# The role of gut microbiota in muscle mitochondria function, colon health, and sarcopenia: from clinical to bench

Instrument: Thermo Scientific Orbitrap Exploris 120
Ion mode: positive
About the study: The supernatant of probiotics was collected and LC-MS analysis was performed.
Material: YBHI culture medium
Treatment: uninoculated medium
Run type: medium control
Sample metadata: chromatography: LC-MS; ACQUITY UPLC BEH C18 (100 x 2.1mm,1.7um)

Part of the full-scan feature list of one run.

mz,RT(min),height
226.2,0.30,7.0e6
228.2,0.30,6.0e6
393.3,0.30,5.1e6
282.3,0.30,4.8e6
354.3,0.30,4.7e6
211.1,0.31,1.2e7
415.2,0.31,7.3e6
432.2,0.31,5.4e6
137.1,0.32,8.8e6
111.1,0.32,6.6e6
165.1,0.32,5.3e6
207.2,0.32,4.5e6
460.3,0.32,3.9e6
102.1,0.33,2.6e7
169.1,0.33,1.3e7
183.1,0.33,1.3e7
245.1,0.33,1.1e7
109.1,0.33,7.7e6
191.1,0.33,4.8e6
251.2,0.33,4.3e6
511.3,0.33,3.9e6
184.1,0.41,6.3e6
183.1,0.41,4.3e6
169.1,0.42,1.7e7
245.1,0.43,1.2e7
191.1,0.43,8.0e6
162.1,0.43,5.6e6
165.1,0.43,5.0e6
156.1,0.43,5.0e6
151.1,0.43,4.9e6
110.1,0.44,7.0e7
139.1,0.44,1.6e7
124.1,0.44,9.8e6
284.1,0.44,7.1e6
199.1,0.44,6.8e6
153.1,0.44,6.7e6
197.1,0.44,5.3e6
233.1,0.44,4.8e6
154.1,0.44,4.6e6
175.1,0.45,6.7e7
158.1,0.45,2.0e7
96.0,0.45,7.8e6
100.1,0.46,1.2e7
274.3,0.46,1.1e7
97.0,0.46,6.2e6
230.2,0.46,4.4e6
300.1,0.46,4.3e6
261.1,0.48,1.2e8
242.2,0.48,2.1e7
181.1,0.48,9.2e6
218.1,0.49,7.1e6
182.1,0.49,4.3e6
350.1,0.50,4.6e6
123.1,0.51,1.3e8
162.1,0.51,2.9e7
301.1,0.51,1.2e7
146.1,0.51,6.9e6
127.1,0.51,5.5e6
336.2,0.51,4.8e6
83.1,0.51,4.0e6
228.2,0.52,1.5e7
168.1,0.52,4.1e6
131.1,0.53,1.4e7
86.1,0.53,1.1e7
174.1,0.53,4.6e6
126.1,0.54,2.6e7
81.0,0.54,2.0e7
149.1,0.54,5.6e6
309.2,0.55,4.5e6
511.3,0.55,4.4e6
201.1,0.56,5.1e6
169.1,0.59,1.1e7
183.1,0.59,5.9e6
173.1,0.59,4.1e6
140.1,0.60,1.1e7
227.1,0.61,1.0e7
117.1,0.62,6.6e6
88.1,0.62,5.6e6
72.1,0.62,4.8e6
298.1,0.64,2.3e8
250.1,0.64,8.3e6
228.1,0.65,9.1e7
211.1,0.65,3.8e7
262.1,0.66,3.0e7
245.1,0.66,7.8e6
137.1,0.66,6.5e6
242.1,0.67,1.0e8
264.1,0.67,2.2e7
261.1,0.67,7.9e6
267.1,0.67,5.7e6
225.1,0.69,5.2e7
197.1,0.69,7.3e6
282.1,0.69,5.2e6
74.1,0.71,3.8e7
170.1,0.72,5.3e8
251.1,0.72,1.0e8
152.1,0.72,3.7e7
276.1,0.72,9.4e6
134.1,0.72,3.9e6
170.1,0.75,4.9e8
164.1,0.75,1.5e7
285.1,0.76,1.3e7
184.1,0.80,1.9e7
246.1,0.80,1.3e7
214.1,0.80,1.1e7
213.1,0.80,1.0e7
166.1,0.80,5.6e6
229.1,0.81,9.4e6
301.1,0.84,1.1e7
199.1,0.86,6.0e7
198.1,0.86,4.4e6
226.1,0.87,1.2e7
209.1,0.87,6.7e6
276.1,0.89,1.1e8
167.1,0.89,1.9e7
259.1,0.90,3.3e7
298.1,0.90,1.6e7
181.1,0.90,1.5e7
245.1,0.91,6.2e7
195.1,0.91,6.1e7
212.1,0.91,5.6e7
290.2,0.91,4.6e6
235.1,0.93,2.2e8
185.1,0.93,2.6e7
228.1,0.93,1.0e7
282.1,0.93,6.3e6
211.1,0.94,4.9e6
179.2,0.95,2.0e7
193.2,0.95,1.1e7
111.0,1.00,5.3e7
83.0,1.00,1.3e7
469.2,1.01,4.8e6
235.1,1.02,2.6e9
257.1,1.02,1.8e7
251.1,1.05,3.3e8
273.1,1.05,4.1e6
285.1,1.07,4.2e7
167.1,1.11,3.8e6
212.1,1.12,6.8e7
313.2,1.12,1.2e7
195.1,1.13,1.1e7
212.1,1.15,6.8e7
165.1,1.15,1.7e7
315.1,1.16,4.5e6
184.1,1.18,9.3e6
215.1,1.18,5.2e6
245.1,1.19,1.7e7
226.1,1.19,6.7e6
136.1,1.22,2.4e7
199.1,1.22,8.0e6
358.3,1.22,4.6e6
378.2,1.22,4.6e6
237.1,1.23,5.9e7
136.1,1.31,2.0e8
269.1,1.31,2.0e7
278.1,1.33,1.4e7
713.1,1.35,4.7e6
711.1,1.35,3.9e6
715.1,1.35,3.8e6
219.1,1.36,7.6e6
122.1,1.37,1.7e7
105.1,1.37,1.4e7
186.1,1.37,4.3e6
169.1,1.37,4.1e6
151.1,1.41,5.6e6
315.1,1.41,4.4e6
114.1,1.42,5.5e8
227.1,1.42,1.0e8
243.1,1.44,1.1e7
137.0,1.45,9.2e7
250.1,1.45,2.3e7
228.1,1.45,7.8e6
295.1,1.45,4.0e6
268.1,1.46,9.2e8
159.0,1.47,1.1e7
324.1,1.47,4.0e6
404.1,1.48,2.1e7
183.1,1.49,6.3e6
229.1,1.57,6.2e6
154.1,1.57,4.8e6
195.1,1.60,6.2e6
201.1,1.62,3.9e6
235.1,1.64,3.4e7
279.2,1.72,3.4e7
166.1,1.73,9.4e6
305.1,1.73,5.2e6
235.1,1.74,6.5e8
324.1,1.74,9.4e6
297.1,1.74,5.7e6
275.1,1.75,1.1e7
257.1,1.75,4.3e6
329.1,1.76,4.8e6
245.2,1.77,1.2e8
344.3,1.77,3.3e7
209.1,1.77,2.7e7
362.2,1.77,1.1e7
292.1,1.78,3.3e7
102.1,1.78,1.1e7
314.1,1.78,3.8e6
511.3,1.79,6.6e6
